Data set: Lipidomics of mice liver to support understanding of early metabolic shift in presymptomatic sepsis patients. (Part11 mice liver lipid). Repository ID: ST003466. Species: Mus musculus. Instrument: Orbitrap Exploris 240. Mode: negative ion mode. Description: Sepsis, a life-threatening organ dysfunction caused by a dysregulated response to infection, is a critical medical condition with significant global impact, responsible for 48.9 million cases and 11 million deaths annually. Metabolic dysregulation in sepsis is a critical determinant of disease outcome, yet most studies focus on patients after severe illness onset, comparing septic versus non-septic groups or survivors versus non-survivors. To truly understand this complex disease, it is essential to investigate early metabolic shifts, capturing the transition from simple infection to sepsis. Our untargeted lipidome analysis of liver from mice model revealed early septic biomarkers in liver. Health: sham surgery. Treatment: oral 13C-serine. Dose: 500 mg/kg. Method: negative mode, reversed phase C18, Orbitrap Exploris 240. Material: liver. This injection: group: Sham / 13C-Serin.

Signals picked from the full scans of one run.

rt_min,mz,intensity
10.94,857.610,7.3e5
10.96,493.242,7.8e5
10.97,856.606,1.3e6
11.77,768.554,7.0e5
12.53,1035.231,1.7e6
12.53,832.607,9.5e5
12.73,1011.200,1.0e6
12.73,1081.170,1.0e6
12.73,1079.187,7.0e5
12.77,1012.201,8.8e5
13.03,1082.171,1.0e6
13.04,1028.194,9.0e5
13.05,1003.170,1.2e6
13.05,1001.172,9.9e5
13.06,1079.188,1.3e6
13.07,965.195,5.8e6
13.07,875.145,2.1e6
13.11,493.242,7.7e5
13.12,681.512,1.5e6
13.12,1116.212,1.0e6
13.12,304.914,9.6e5
13.12,753.473,8.6e5
13.12,1118.209,7.0e5
13.13,593.122,1.5e6
13.16,1190.157,9.3e5
13.17,1169.236,8.3e6
13.17,202.079,6.7e6
13.17,203.087,1.6e6
13.17,201.071,7.6e5
13.18,1099.271,7.9e7
13.18,239.060,2.6e7
13.18,223.028,2.4e7
13.18,1091.241,1.1e7
13.18,313.078,1.0e7
13.18,1089.243,8.2e6
13.18,387.097,3.7e6
13.18,1116.267,3.1e6
13.18,225.025,2.3e6
13.18,314.078,1.9e6
13.18,315.075,1.3e6
13.19,240.059,2.9e6
13.19,224.027,2.9e6
13.19,241.056,2.5e6
13.19,1167.258,2.3e6
13.19,297.047,2.2e6
13.19,1125.269,9.4e5
13.19,1180.125,8.8e5
13.21,965.195,2.4e7
13.21,1025.162,7.5e6
13.21,1071.167,4.1e6
13.21,1115.210,1.9e6
13.21,744.555,1.3e6
13.22,875.145,8.5e6
13.22,1027.161,7.1e6
13.22,803.105,2.1e6
13.22,893.155,1.7e6
13.22,1085.217,9.0e5
13.22,1188.159,7.3e5
13.24,707.528,9.2e5
13.25,1011.200,3.0e6
13.26,1087.128,8.5e5
13.28,794.570,1.4e6
13.29,1003.170,1.7e6
13.29,1080.189,1.5e6
13.30,1001.171,1.4e6
13.38,1090.156,1.1e6
13.39,1025.162,1.5e7
13.39,1011.200,4.7e6
13.39,1088.155,9.8e5
13.40,1141.149,2.3e6
13.40,1063.137,1.3e6
13.40,1084.147,7.1e5
13.41,1139.154,1.8e6
13.41,1061.138,1.2e6
13.41,1086.133,1.1e6
13.41,1085.132,9.1e5
13.41,802.575,8.4e5
13.43,951.234,2.8e6
13.49,965.195,2.0e7
13.49,875.145,7.4e6
13.49,1081.178,4.8e6
13.49,1003.170,4.4e6
13.49,1079.188,4.3e6
13.49,1001.172,4.0e6
13.49,1028.190,2.3e6
13.49,1024.178,1.4e6
13.49,894.156,8.2e5
13.49,895.154,7.7e5
13.50,878.144,2.8e6
13.53,951.234,1.7e7
13.53,943.203,3.7e6
13.53,1019.221,3.5e6
13.53,941.205,3.3e6
13.53,815.178,1.5e6
13.53,905.228,1.3e6
13.53,743.139,8.7e5
13.53,593.122,8.5e5
13.57,1109.250,2.3e6
13.58,965.195,2.0e7
13.58,875.145,7.6e6
13.58,803.106,2.0e6
13.59,1011.200,5.5e6
13.59,893.155,1.3e6
13.59,971.188,1.1e6
13.60,993.650,9.8e5
13.61,1173.290,7.1e7
13.61,223.028,2.6e7
13.61,239.060,2.3e7
13.61,857.675,1.2e7
13.61,313.078,1.2e7
13.61,1165.260,9.2e6
13.61,1243.257,7.4e6
13.61,202.079,6.4e6
13.61,1163.262,6.3e6
13.61,1191.281,3.8e6
13.61,297.047,3.6e6
13.61,240.059,3.4e6
13.61,1241.276,3.3e6
13.61,225.025,2.8e6
13.61,224.027,2.8e6
13.61,1190.280,2.8e6
13.61,925.662,2.3e6
13.61,241.056,2.2e6
13.61,203.087,2.0e6
13.61,387.097,1.7e6
13.61,1199.286,1.2e6
13.61,203.074,7.9e5
13.62,1175.183,1.7e6
13.62,1085.128,1.1e6
13.64,831.659,6.1e6
13.64,1115.211,6.0e6
13.64,815.178,4.2e6
13.64,1025.162,4.1e6
13.64,743.139,4.1e6
13.64,899.646,1.5e6
13.66,1229.205,1.4e6
13.66,1153.187,1.0e6
13.66,1151.188,7.6e5
13.72,683.527,8.9e5
13.76,593.122,6.0e6
13.76,1019.221,3.4e6
13.77,815.178,9.2e6
13.77,905.228,5.2e6
13.77,639.127,2.7e6
13.77,743.139,2.6e6
13.77,943.203,2.4e6
13.77,941.205,2.1e6
13.77,1217.134,1.5e6
13.77,968.225,1.1e6
13.82,664.588,1.4e6
13.82,654.559,7.3e5
13.82,628.544,7.2e5
13.82,655.563,7.0e5
13.83,638.573,1.4e6
13.84,854.672,1.1e6
13.84,1235.144,9.9e5
13.84,1091.221,8.1e5
13.85,965.195,3.6e6
13.85,1056.245,1.3e6
13.85,1236.145,1.2e6
13.85,875.145,1.1e6
13.85,1058.244,8.0e5
13.86,828.656,1.1e6
13.89,680.575,1.8e6
13.89,707.594,9.4e5
13.90,690.604,3.3e6
13.93,743.139,7.3e6
13.93,965.195,5.7e6
13.93,224.027,1.7e6
13.93,664.589,1.3e6
13.93,1273.306,7.5e5
13.94,1247.309,4.7e7
13.94,223.028,1.3e7
13.94,313.078,1.0e7
13.94,239.060,9.4e6
13.94,1238.281,5.7e6
13.94,1055.245,4.9e6
13.94,1317.277,4.7e6
13.94,1025.162,4.6e6
13.94,1237.280,4.3e6
13.94,202.079,3.8e6
13.94,297.047,2.5e6
13.94,1264.297,2.4e6
13.94,1315.295,1.7e6
13.94,240.059,1.4e6
13.94,875.145,1.4e6
13.94,225.025,1.3e6
13.94,387.097,1.1e6
13.94,1097.202,9.9e5
13.94,203.087,9.1e5
13.94,241.056,8.7e5
13.95,1115.212,8.8e6
13.95,567.088,2.2e6
13.95,845.675,2.2e6
13.99,1183.269,1.0e6
14.02,1157.168,1.1e6
14.04,1055.245,4.2e6
14.04,1085.129,1.9e6
14.04,1169.237,1.3e6
14.04,461.116,1.1e6
14.04,1126.209,7.9e5
14.05,1093.220,1.4e6
14.05,1091.222,1.1e6
14.11,1025.162,2.7e6
14.11,678.604,9.9e5
14.11,1119.209,9.5e5
14.12,1153.187,7.3e5
14.16,1086.129,1.4e6
14.16,1085.129,1.3e6
14.19,1205.261,9.5e5
14.20,743.139,1.3e6
14.21,1321.328,3.2e7
14.21,223.028,1.1e7
14.21,239.060,5.8e6
14.21,313.078,5.7e6
14.21,1391.298,4.0e6
14.21,1311.299,3.5e6
14.21,1338.318,2.4e6
14.21,202.079,2.3e6
14.21,297.047,1.9e6
14.21,1389.314,1.5e6
14.21,224.027,1.3e6
14.21,225.025,1.2e6
14.21,387.097,9.8e5
14.21,240.058,8.0e5
14.21,1347.324,7.1e5
14.22,859.690,3.3e6
14.22,927.677,8.9e5
14.31,1257.287,1.1e6
14.37,692.619,1.7e7
14.37,682.591,6.3e6
14.37,709.610,3.7e6
14.37,760.607,2.8e6
14.37,705.597,1.6e6
14.37,806.596,7.2e5
14.39,666.604,5.8e6
14.39,734.591,1.0e6
14.40,656.575,2.4e6
14.45,1395.347,2.0e7
14.45,223.028,1.1e7
14.45,239.060,4.8e6
14.45,1387.317,4.6e6
14.45,313.078,2.8e6
14.45,1465.318,2.7e6
14.45,1385.319,2.3e6
14.45,224.027,1.4e6
14.45,225.025,1.0e6
14.45,242.943,1.0e6
14.45,297.047,1.0e6
14.45,1463.332,9.5e5
14.46,1412.334,1.8e6
14.46,202.079,1.5e6
14.46,1218.135,1.1e6
14.57,1247.218,1.2e6
14.58,1157.168,1.3e6
14.59,1331.306,8.3e5
14.67,680.619,2.1e6
14.67,670.591,7.8e5
14.68,1469.366,1.2e7
14.68,223.028,6.9e6
14.68,239.060,2.9e6
14.68,313.078,1.9e6
14.68,1459.336,1.6e6
14.68,1486.352,1.1e6
14.68,202.079,9.6e5
14.68,297.047,9.2e5
14.68,224.027,8.1e5
14.83,1188.251,7.9e5
14.86,1157.167,1.3e6
14.89,223.028,4.0e6
14.89,239.060,1.1e6
14.89,313.078,9.7e5
14.90,694.635,3.4e6
14.90,684.606,1.2e6
15.07,223.028,2.5e6
15.07,239.060,7.0e5
15.17,1421.949,1.5e6
15.22,1447.965,5.6e6
15.22,1469.946,1.7e6
15.25,223.028,1.9e6
15.42,223.028,1.2e6
15.44,1449.981,2.7e6
15.44,1471.962,8.9e5
21.00,724.872,1.1e6
21.02,588.897,2.1e6
21.02,384.935,2.0e6
21.02,520.910,2.0e6
21.02,202.079,1.4e6
21.02,792.860,9.8e5
21.03,316.948,2.8e6
21.03,248.960,2.7e6
21.03,452.922,2.2e6
21.03,656.885,1.5e6
21.04,362.941,1.4e6
21.04,226.966,9.2e5
21.04,294.953,9.0e5
21.04,582.880,7.0e5
21.06,378.918,7.2e5
